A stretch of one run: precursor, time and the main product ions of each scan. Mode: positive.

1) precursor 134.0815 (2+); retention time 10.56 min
strong (>30%): 74.0607 88.0763 134.0811
medium (5-30%): 116.0712 70.0660 56.0504 58.0660 153.9074 93.5925 96.2292

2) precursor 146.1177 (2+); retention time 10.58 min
strong (>30%): 146.1176 87.0447
medium (5-30%): 60.0816
weak (<5%): 100.0761 82.0658

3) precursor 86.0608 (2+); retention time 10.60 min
strong (>30%): 86.0606 57.0344
medium (5-30%): 71.7071 78.0766 74.7927 58.0661 68.8132 81.5818 71.6964 74.7884

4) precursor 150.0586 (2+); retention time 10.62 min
strong (>30%): 133.0320 105.0010
medium (5-30%): 58.9958 77.0064
weak (<5%): 73.0290 89.0063 61.0114 87.0269 115.0217 62.9909

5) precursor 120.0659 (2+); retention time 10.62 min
strong (>30%): 74.0608 56.0503
medium (5-30%): 120.0655 102.0557
weak (<5%): 132.3469

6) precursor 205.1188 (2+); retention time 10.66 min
strong (>30%): 187.1080 141.1022 82.0658 128.0707
medium (5-30%): 170.0813 142.0859 55.0552 205.1185 123.0810 74.0244

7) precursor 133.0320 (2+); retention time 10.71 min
strong (>30%): 105.0010
medium (5-30%): 58.9959 133.0319 73.0292 77.0063
weak (<5%): 62.9908 87.0269 61.0115 89.0065

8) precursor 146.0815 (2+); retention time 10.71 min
strong (>30%): 87.0447 60.0816 146.0815
medium (5-30%): 82.0658 100.0764 128.0707 55.0550 81.0340

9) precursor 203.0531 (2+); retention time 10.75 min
strong (>30%): 84.0814 130.0864
medium (5-30%): 203.0526 86.0971 140.1070 185.1286
weak (<5%): 56.0503 67.0551 186.1127 168.1015

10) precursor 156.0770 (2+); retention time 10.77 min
strong (>30%): 110.0716 156.0769
medium (5-30%): 83.0611 93.0453 95.0610
weak (<5%): 82.0533 56.0503

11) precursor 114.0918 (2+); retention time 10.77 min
strong (>30%): 114.0917
medium (5-30%): 79.0549 96.0812
weak (<5%): 69.0706 68.0503 78.0965 81.7955 70.0657 81.7050 74.9162

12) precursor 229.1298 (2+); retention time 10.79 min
strong (>30%): 114.0666 229.1296 70.0659
medium (5-30%): 116.0709
weak (<5%): 86.0719 184.1084

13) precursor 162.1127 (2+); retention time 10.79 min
strong (>30%): 162.1126 116.1074
medium (5-30%): 85.0654 98.0605 87.0448 67.0551
weak (<5%): 144.0658 70.0658 57.0706 76.0399

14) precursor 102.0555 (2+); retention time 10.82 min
strong (>30%): 56.0504
medium (5-30%): 102.0554 84.0452

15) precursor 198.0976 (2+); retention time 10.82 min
strong (>30%): 145.0500 85.0292 163.0611 91.0399
medium (5-30%): 154.3696 78.3635 127.0398 61.0294 74.9426 77.9415

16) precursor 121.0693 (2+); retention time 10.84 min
strong (>30%): 75.0641 57.0538 103.0589 74.0609
medium (5-30%): 56.0505 121.0694
weak (<5%): 78.5620 75.3866 75.4643 78.6615

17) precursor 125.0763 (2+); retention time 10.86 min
strong (>30%): 78.0679 60.0575
medium (5-30%): 107.0659 125.0766
weak (<5%): 89.0557

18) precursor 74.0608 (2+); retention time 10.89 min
strong (>30%): 74.0608 56.0503 57.0344
weak (<5%): 77.9436 78.1154 89.4414 70.6983 78.1354 86.3631 78.0719

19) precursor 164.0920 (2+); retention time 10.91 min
strong (>30%): 146.0811 164.0928 100.0762 117.0750 82.0658 128.0708 118.0870 83.0498
medium (5-30%): 74.0243 117.0830

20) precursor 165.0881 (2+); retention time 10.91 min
strong (>30%): 118.0795 165.0881
medium (5-30%): 89.0685 100.0561 102.0717 88.0607
weak (<5%): 60.0574

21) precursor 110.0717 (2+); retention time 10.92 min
strong (>30%): 110.0717 83.0611 93.0454
medium (5-30%): 56.0504
weak (<5%): 81.0453 82.0531 96.2263 107.8782 85.1427 77.8665

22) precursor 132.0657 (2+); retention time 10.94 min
strong (>30%): 86.0607 132.0658 68.0503
medium (5-30%): 90.0556
weak (<5%): 87.0448 86.0970 58.0659 114.0554

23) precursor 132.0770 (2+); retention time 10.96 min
strong (>30%): 86.0607 68.0503
medium (5-30%): 132.0770 90.0555
weak (<5%): 87.0447 86.0970 58.0660 114.0557

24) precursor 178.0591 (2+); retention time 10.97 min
strong (>30%): 178.0584
medium (5-30%): 132.0659 133.0379 160.0971
weak (<5%): 160.0606 86.0608 153.6433 58.0659 78.0445 81.5548

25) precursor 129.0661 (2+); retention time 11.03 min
strong (>30%): 83.0611 129.0660
weak (<5%): 56.0504

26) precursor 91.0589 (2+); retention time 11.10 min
strong (>30%): 91.0590 80.8769
medium (5-30%): 107.8800 84.5952 84.5077 84.7409 88.5758 80.7955 107.8723 77.3505

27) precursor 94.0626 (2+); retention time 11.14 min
strong (>30%): 94.0619
medium (5-30%): 85.4362 85.2541 78.1085 77.9409 77.9990 78.0076 107.8745 86.3626 89.2677

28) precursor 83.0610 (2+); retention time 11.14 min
strong (>30%): 83.0611
medium (5-30%): 56.0504
weak (<5%): 80.7906 55.0552 84.5772 74.0329 97.4967 77.9454 88.5550 80.8214

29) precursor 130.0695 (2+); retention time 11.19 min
strong (>30%): 84.0643 130.0699
medium (5-30%): 83.0611 84.0584
weak (<5%): 57.0538 56.0505

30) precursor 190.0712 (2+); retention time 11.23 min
strong (>30%): 130.0501 172.0603 144.1131 84.0451 154.0500 126.0552
medium (5-30%): 90.0555 101.0240 148.0602 85.0653

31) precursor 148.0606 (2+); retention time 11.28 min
strong (>30%): 88.0399 74.0067
medium (5-30%): 120.0116 148.0599 102.0015 70.0297
weak (<5%): 84.0454 85.7515 121.7980

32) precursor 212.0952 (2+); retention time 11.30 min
strong (>30%): 212.0952
medium (5-30%): 58.0660
weak (<5%): 72.0815 123.0114 90.0920 88.0764 59.0501 168.0689

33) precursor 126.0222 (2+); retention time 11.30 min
strong (>30%): 126.0222 108.0118
weak (<5%): 108.9957

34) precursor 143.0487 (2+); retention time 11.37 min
strong (>30%): 126.0222 85.7132 78.4188 72.0271 78.3897
medium (5-30%): 85.7076 75.1162 78.3852 154.8219 75.1207

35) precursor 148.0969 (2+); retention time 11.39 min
strong (>30%): 88.0400 148.0970 71.0500 113.0602 74.0067 89.0238 131.0538
medium (5-30%): 84.0452 120.0117 131.0705

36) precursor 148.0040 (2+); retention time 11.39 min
strong (>30%): 88.0400 113.0601 71.0499 74.0066
medium (5-30%): 84.0451 89.0239 120.0116 131.0538 85.0484 131.0703

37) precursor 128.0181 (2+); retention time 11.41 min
strong (>30%): 128.0179 110.0077
medium (5-30%): 82.0657 78.7028
weak (<5%): 75.3894 110.0605 90.0678 78.7075 75.3940 86.0256

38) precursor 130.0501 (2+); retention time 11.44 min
strong (>30%): 84.0451 130.0500
medium (5-30%): 56.0503 84.0814
weak (<5%): 85.0291 83.0610

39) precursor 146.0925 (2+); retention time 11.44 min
strong (>30%): 146.0925 87.0447 86.0607
medium (5-30%): 104.0711 60.0565 128.0820 128.0707 81.0342 111.0446
weak (<5%): 69.0344

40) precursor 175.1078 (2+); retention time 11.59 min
strong (>30%): 115.0869 70.0659 158.0813
medium (5-30%): 116.0710 157.0972 175.1076 157.0609 84.0451 112.0761 139.0865

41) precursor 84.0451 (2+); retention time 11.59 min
strong (>30%): 84.0451 56.0503
weak (<5%): 77.5886 96.2343 93.0943 71.2575 77.5814 93.0869 71.2785 68.3730

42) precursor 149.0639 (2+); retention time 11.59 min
strong (>30%): 85.0483 131.0538 103.0589 84.0450
medium (5-30%): 149.0637 114.0634 72.0532 132.0738 102.0555
weak (<5%): 73.0657

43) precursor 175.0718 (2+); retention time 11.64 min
strong (>30%): 115.0870 70.0659 158.0812
medium (5-30%): 157.0972 116.0709 175.0715 139.0866 112.0761 71.0499 157.0609

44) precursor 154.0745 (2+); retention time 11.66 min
strong (>30%): 89.0555 136.0638 107.0659 113.0002
medium (5-30%): 154.0742 60.0575

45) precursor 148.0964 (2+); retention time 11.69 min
strong (>30%): 84.0451 130.0500 102.0554
medium (5-30%): 56.0504
weak (<5%): 148.0973

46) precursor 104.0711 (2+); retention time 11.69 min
strong (>30%): 87.0447
medium (5-30%): 86.0607 69.0343 104.0713
weak (<5%): 77.5504

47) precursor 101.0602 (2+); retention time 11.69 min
strong (>30%): 55.0551 101.0602 59.0500
medium (5-30%): 83.0498
weak (<5%): 53.0394

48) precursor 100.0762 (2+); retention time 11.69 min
strong (>30%): 100.0762 56.0503
medium (5-30%): 72.0816 82.0656 57.0343
weak (<5%): 83.0862 55.0551

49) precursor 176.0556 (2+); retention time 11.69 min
strong (>30%): 158.0449 130.0977 116.0906 71.0499 116.0345 70.0659 159.0851 71.0692
medium (5-30%): 158.1009 115.0870

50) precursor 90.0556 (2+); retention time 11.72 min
strong (>30%): 90.0556 72.0452
medium (5-30%): 61.0292
weak (<5%): 72.0817 73.0291 81.3132 74.6895 93.5702 103.2736 77.8506

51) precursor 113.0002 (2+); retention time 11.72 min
strong (>30%): 113.0002
weak (<5%): 98.9848 77.6052 81.0163 64.9796 84.7365 107.8815 84.8214 92.9967 54.1289

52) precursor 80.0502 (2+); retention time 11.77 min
strong (>30%): 80.0502
weak (<5%): 53.0395

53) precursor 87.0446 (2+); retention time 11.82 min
strong (>30%): 87.0447
medium (5-30%): 70.0376
weak (<5%): 102.7114 77.7970 74.4389 81.2043 77.9469 84.8853 84.7538 97.6958

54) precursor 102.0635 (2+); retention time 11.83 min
strong (>30%): 56.0585 84.0450 102.0635
medium (5-30%): 56.0504 55.0551 84.0530 60.0534 59.0500
weak (<5%): 74.6739 85.0292

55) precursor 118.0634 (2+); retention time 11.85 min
strong (>30%): 101.0602 55.0551 56.0504 100.0762
medium (5-30%): 83.0499 59.0500
weak (<5%): 82.0658 72.0815

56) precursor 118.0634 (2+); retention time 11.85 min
strong (>30%): 101.0602 55.0551 56.0504 100.0762
medium (5-30%): 83.0498 59.0500
weak (<5%): 72.0817 82.0659

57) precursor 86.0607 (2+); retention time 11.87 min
strong (>30%): 69.0343 86.0608
medium (5-30%): 68.0503

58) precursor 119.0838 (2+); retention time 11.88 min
strong (>30%): 102.0636 56.0585 101.0796
medium (5-30%): 57.0537 84.0531 56.0504 55.0552 60.0534 101.0603 59.0500

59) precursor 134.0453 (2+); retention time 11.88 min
strong (>30%): 74.0244 88.0400
medium (5-30%): 116.0345 134.0448
weak (<5%): 70.0295 98.0608 107.8836 71.1926 121.7840

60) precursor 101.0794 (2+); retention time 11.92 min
strong (>30%): 55.0551 59.0500
medium (5-30%): 83.0498
weak (<5%): 56.0504 57.0537 53.0395

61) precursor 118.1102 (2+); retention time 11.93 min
strong (>30%): 101.0603 55.0551 56.0504 100.0763
medium (5-30%): 83.0499 59.0500
weak (<5%): 82.0659 72.0816

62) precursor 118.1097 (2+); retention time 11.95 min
strong (>30%): 101.0602 55.0551 56.0504 100.0762
medium (5-30%): 83.0498 59.0500
weak (<5%): 72.0814 82.0656

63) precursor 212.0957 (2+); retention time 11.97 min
strong (>30%): 212.0952
medium (5-30%): 58.0661
weak (<5%): 72.0816 123.0111 90.0920 88.0762 96.0448 168.0686 59.0500

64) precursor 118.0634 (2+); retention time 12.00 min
strong (>30%): 101.0603 55.0551 56.0504 100.0763
medium (5-30%): 83.0499 59.0500
weak (<5%): 82.0658 72.0815

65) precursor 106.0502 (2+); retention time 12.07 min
strong (>30%): 60.0452
medium (5-30%): 88.0400 106.0501

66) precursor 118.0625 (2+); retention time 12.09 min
strong (>30%): 101.0602 55.0551 56.0504 100.0762
medium (5-30%): 83.0498 59.0500
weak (<5%): 82.0657 72.0815

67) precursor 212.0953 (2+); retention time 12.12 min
strong (>30%): 212.0951
medium (5-30%): 58.0660
weak (<5%): 72.0815 123.0112 90.0920 88.0763 59.0500 168.0692 70.0658

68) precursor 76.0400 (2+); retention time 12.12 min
strong (>30%): 76.0401
medium (5-30%): 80.8550 80.7600 70.9733 58.0660 84.6004 84.4614 69.0436 92.8280 58.9404

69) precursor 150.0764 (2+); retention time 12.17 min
strong (>30%): 104.0711 150.0762 68.0503 86.0607 87.0447 69.0343
medium (5-30%): 114.0553 132.0657 74.0246 61.0293

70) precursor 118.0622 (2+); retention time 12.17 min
strong (>30%): 101.0602 55.0551 56.0504 100.0762
medium (5-30%): 83.0498 59.0500
weak (<5%): 82.0657 72.0816 118.0614 76.0400

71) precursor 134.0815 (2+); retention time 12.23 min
strong (>30%): 71.0499 74.0245
medium (5-30%): 88.0400 134.0815 117.0551 88.0763
weak (<5%): 99.0443 58.9412 77.6336 84.8420

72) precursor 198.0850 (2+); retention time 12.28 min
strong (>30%): 198.0850
medium (5-30%): 153.0635 138.0526 181.0584 155.0791
weak (<5%): 180.0743 107.8871 137.0691 174.9923 81.4955

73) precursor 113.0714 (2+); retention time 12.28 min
strong (>30%): 70.0659
medium (5-30%): 113.0713 86.0605
weak (<5%): 68.0503

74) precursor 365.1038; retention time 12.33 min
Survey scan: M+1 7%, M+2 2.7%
strong (>30%): 365.1055
weak (<5%): 180.0887 305.0832

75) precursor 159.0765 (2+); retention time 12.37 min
strong (>30%): 70.0660 113.0714 159.0766
medium (5-30%): 114.0553 115.0870
weak (<5%): 116.0709 86.0606

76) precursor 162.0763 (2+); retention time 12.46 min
strong (>30%): 144.0656 162.0764 97.0290 96.0448
medium (5-30%): 115.0394 127.0394 69.0343 84.0452 60.0453 145.0499

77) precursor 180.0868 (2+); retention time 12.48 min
strong (>30%): 162.0762 144.0658
medium (5-30%): 56.9657 180.0878 97.0292 96.0451 97.9917 127.0395
weak (<5%): 115.0396 107.0707

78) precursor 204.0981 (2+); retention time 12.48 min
strong (>30%): 204.0980
medium (5-30%): 88.0399 186.0882
weak (<5%): 74.0720 126.0551 162.0777 98.0611 144.0654 77.4683 210.1743

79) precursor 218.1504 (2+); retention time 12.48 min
strong (>30%): 84.0814 218.1501 129.1024 147.1129
medium (5-30%): 130.0863 201.1241 200.1394
weak (<5%): 101.1080 155.1178 80.8239

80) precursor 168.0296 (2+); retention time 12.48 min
strong (>30%): 168.0292 140.0342
medium (5-30%): 94.0294
weak (<5%): 56.0504 78.0342 66.0347 122.0241 150.0552 78.0637 58.9368

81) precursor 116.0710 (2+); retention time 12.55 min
strong (>30%): 98.0606 70.0659 56.0504 55.0187 116.0707
weak (<5%): 55.0552 78.5710 75.2180 75.2126 96.2315

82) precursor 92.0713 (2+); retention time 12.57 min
strong (>30%): 74.0608 92.0712
medium (5-30%): 56.0504 78.4132 75.1419 72.0447 72.0186 69.1070
weak (<5%): 75.1525 78.5119

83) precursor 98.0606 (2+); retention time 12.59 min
strong (>30%): 55.0187 98.0605 70.0659
medium (5-30%): 56.9657
weak (<5%): 84.7356 71.2012 77.5273 88.7679 81.0089 113.6069

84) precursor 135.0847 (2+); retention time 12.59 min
strong (>30%): 99.0639 117.0743
medium (5-30%): 135.0849 55.0188 71.0692 73.0653 57.0537 56.0222 56.0504
weak (<5%): 80.7304

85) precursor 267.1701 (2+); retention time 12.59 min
strong (>30%): 267.1700 250.1437 137.0597 72.0815
medium (5-30%): 122.0363 179.0702
weak (<5%): 89.1076 77.8651 77.9504 77.9130

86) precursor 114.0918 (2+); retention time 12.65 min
strong (>30%): 114.0917
medium (5-30%): 79.0549 69.0707 96.0813
weak (<5%): 78.5211 82.0509 78.4890 75.2143 78.5811 85.8242

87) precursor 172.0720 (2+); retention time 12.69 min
strong (>30%): 172.0717
medium (5-30%): 155.0452 128.0343 82.0294 56.0503
weak (<5%): 100.0396 145.0611 86.3713 78.2932 107.8865

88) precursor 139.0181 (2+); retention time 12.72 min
strong (>30%): 56.9657
medium (5-30%): 85.9104 75.2170 77.9467 89.9531 98.8391 75.2875 78.5011 78.5266 82.0269

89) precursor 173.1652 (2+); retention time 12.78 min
strong (>30%): 173.1649 86.0971 156.1384
medium (5-30%): 103.1234 100.0763 69.0708
weak (<5%): 71.0500 77.7260 77.7207 84.9698

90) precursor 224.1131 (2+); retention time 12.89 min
strong (>30%): 74.0608
medium (5-30%): 224.1126 56.0504
weak (<5%): 206.1019 78.5011 85.7982 72.0967 72.0924 75.1968 94.1622

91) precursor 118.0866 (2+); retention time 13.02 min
strong (>30%): 101.0602 55.0551 56.0504 100.0762
medium (5-30%): 72.0817 118.0865 83.0499 59.0500
weak (<5%): 82.0658 78.0583

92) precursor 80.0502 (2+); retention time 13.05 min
strong (>30%): 80.0502
weak (<5%): 53.0395

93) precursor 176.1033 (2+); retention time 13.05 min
strong (>30%): 159.0764 70.0659
medium (5-30%): 113.0713 115.0873
weak (<5%): 176.1049 116.0713 114.0556 78.1300 85.3955 85.3033

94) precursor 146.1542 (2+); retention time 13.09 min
strong (>30%): 146.1541
medium (5-30%): 60.0817 69.0707 87.0446
weak (<5%): 78.4131 75.1160 75.1115 154.7310 85.6986 78.4071

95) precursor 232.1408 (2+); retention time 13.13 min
strong (>30%): 232.1405
medium (5-30%): 70.0659 215.1142 116.0708 158.0924 100.0510
weak (<5%): 175.1182 173.0921 60.0565 112.0872

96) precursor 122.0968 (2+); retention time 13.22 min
strong (>30%): 105.0704
weak (<5%): 103.0549 79.0552 122.0963

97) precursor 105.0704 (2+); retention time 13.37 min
strong (>30%): 105.0704
medium (5-30%): 79.0550 103.0549 95.0498
weak (<5%): 53.0395 77.0394 71.4132 68.5266 81.2534 77.7573

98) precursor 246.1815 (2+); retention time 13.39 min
strong (>30%): 246.1813
medium (5-30%): 229.1548 84.0815 72.0816 146.1652 58.0660
weak (<5%): 112.1129 172.0969 100.0398 129.1387

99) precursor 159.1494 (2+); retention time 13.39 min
strong (>30%): 159.1492 142.1228 86.0971
medium (5-30%): 72.0816 86.0606 70.0658
weak (<5%): 69.0706 103.1233 57.0344 77.9786

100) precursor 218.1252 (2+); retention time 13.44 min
strong (>30%): 175.1190 218.1250 70.0659
medium (5-30%): 201.0992 60.0565 158.0927 116.0712
weak (<5%): 159.0762 200.1391 113.0710

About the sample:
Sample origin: Homo sapiens
Acquired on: Thermo Q Exactive HF hybrid Orbitrap
Preparation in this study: Stool polar metabolite extraction at 10 mg/mL; HILIC (SeQuant ZIC-pHILIC) LC-MS/MS on Thermo Q Exactive HF with data-dependent acquisition.
Study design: Global polar stool metabolomics in children at high risk of peanut allergy, comparing those who developed peanut allergy with those who stayed tolerant. Stool was sampled in infancy and again in mid-childhood from the same children.
Clinical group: not peanut allergic (tolerant)
Time: infancy
Material: feces
Run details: chromatography: HILIC; SeQuant ZIC-pHILIC (150 x 2.1 mm,5um)
Dataset: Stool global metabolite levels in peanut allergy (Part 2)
